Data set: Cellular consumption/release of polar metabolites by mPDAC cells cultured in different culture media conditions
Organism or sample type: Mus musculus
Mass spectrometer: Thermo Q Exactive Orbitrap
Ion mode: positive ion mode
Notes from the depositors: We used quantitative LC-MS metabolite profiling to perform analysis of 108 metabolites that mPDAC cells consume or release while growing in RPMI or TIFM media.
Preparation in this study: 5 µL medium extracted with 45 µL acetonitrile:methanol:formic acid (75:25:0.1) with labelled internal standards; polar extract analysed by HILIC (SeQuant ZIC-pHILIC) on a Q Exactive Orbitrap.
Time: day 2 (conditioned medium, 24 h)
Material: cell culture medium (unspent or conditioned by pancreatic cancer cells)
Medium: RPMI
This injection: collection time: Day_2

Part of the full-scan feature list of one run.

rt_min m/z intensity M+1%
7.77 300.244 1.2e5 -
7.77 356.101 8.9e4 -
7.77 74.615 8.0e4 -
7.77 199.145 7.9e4 -
7.77 165.625 7.8e4 -
7.77 121.900 5.4e4 -
7.77 143.322 5.1e4 -
7.79 214.108 3.3e5 -
7.79 322.088 1.5e5 -
7.79 112.076 6.6e4 -
7.81 553.914 1.1e5 -
7.81 288.204 1.0e5 -
7.81 276.108 8.4e4 -
7.81 199.170 5.9e4 -
7.83 152.102 3.5e5 -
7.83 164.067 1.2e5 -
7.83 262.144 1.1e5 -
7.83 225.124 1.0e5 -
7.85 132.068 2.5e5 -
7.85 145.061 2.2e5 -
7.85 197.054 1.4e5 -
7.85 310.238 8.8e4 -
7.85 394.353 7.7e4 -
7.87 127.051 3.2e5 -
7.87 257.125 2.0e5 -
7.87 424.085 1.9e5 -
7.87 419.284 1.3e5 -
7.87 283.123 1.2e5 -
7.87 322.911 1.0e5 -
7.89 128.954 4.4e5 -
7.89 175.072 2.9e5 -
7.89 221.093 2.5e5 -
7.89 400.888 2.3e5 -
7.89 201.160 7.7e4 -
7.89 144.928 5.5e4 -
7.91 267.159 1.8e5 -
7.91 112.087 1.5e5 -
7.95 194.049 3.8e5 -
7.95 194.103 2.9e5 -
7.95 160.097 1.7e5 -
7.95 287.220 1.4e5 -
7.97 125.071 4.7e5 -
7.97 182.112 3.6e5 -
7.97 185.093 3.5e5 -
7.97 264.963 1.8e5 -
7.99 122.093 5.6e5 -
7.99 335.052 3.6e5 -
7.99 159.597 3.0e5 -
7.99 245.125 3.0e5 -
7.99 159.480 2.8e5 -
7.99 136.107 2.4e5 -
7.99 85.207 2.2e5 -
7.99 205.906 2.1e5 -
7.99 662.498 2.1e5 -
7.99 200.028 1.8e5 -
7.99 85.192 1.8e5 -
7.99 85.261 1.8e5 -
7.99 235.148 1.7e5 -
7.99 179.950 1.6e5 -
7.99 201.666 1.6e5 -
7.99 188.444 1.5e5 -
7.99 94.785 1.4e5 -
7.99 73.917 1.4e5 -
7.99 90.042 1.2e5 -
8.01 159.538 5.3e5 -
8.01 662.515 3.2e5 -
8.01 424.000 3.1e5 -
8.01 668.101 2.5e5 -
8.01 464.223 2.4e5 -
8.01 92.482 2.3e5 -
8.01 506.438 2.2e5 -
8.01 184.731 2.2e5 -
8.01 133.073 2.1e5 -
8.01 192.273 2.0e5 -
8.01 206.223 2.0e5 -
8.01 89.217 1.9e5 -
8.01 224.289 1.9e5 -
8.01 256.782 1.9e5 -
8.01 245.196 1.9e5 -
8.01 106.000 1.9e5 -
8.01 111.505 1.8e5 -
8.01 73.610 1.7e5 -
8.01 96.145 1.7e5 -
8.01 541.358 1.7e5 -
8.01 437.020 1.7e5 -
8.01 155.740 1.6e5 -
8.01 150.113 1.6e5 -
8.01 102.889 1.6e5 -
8.01 90.458 1.6e5 -
8.01 86.420 1.5e5 -
8.01 97.533 1.4e5 -
8.01 360.178 1.4e5 -
8.01 85.262 1.3e5 -
8.01 85.218 1.2e5 -
8.03 122.085 6.5e5 -
8.03 354.203 4.8e5 -
8.03 160.035 3.4e5 -
8.03 79.029 3.1e5 -
8.03 523.458 2.9e5 -
8.03 216.327 2.3e5 -
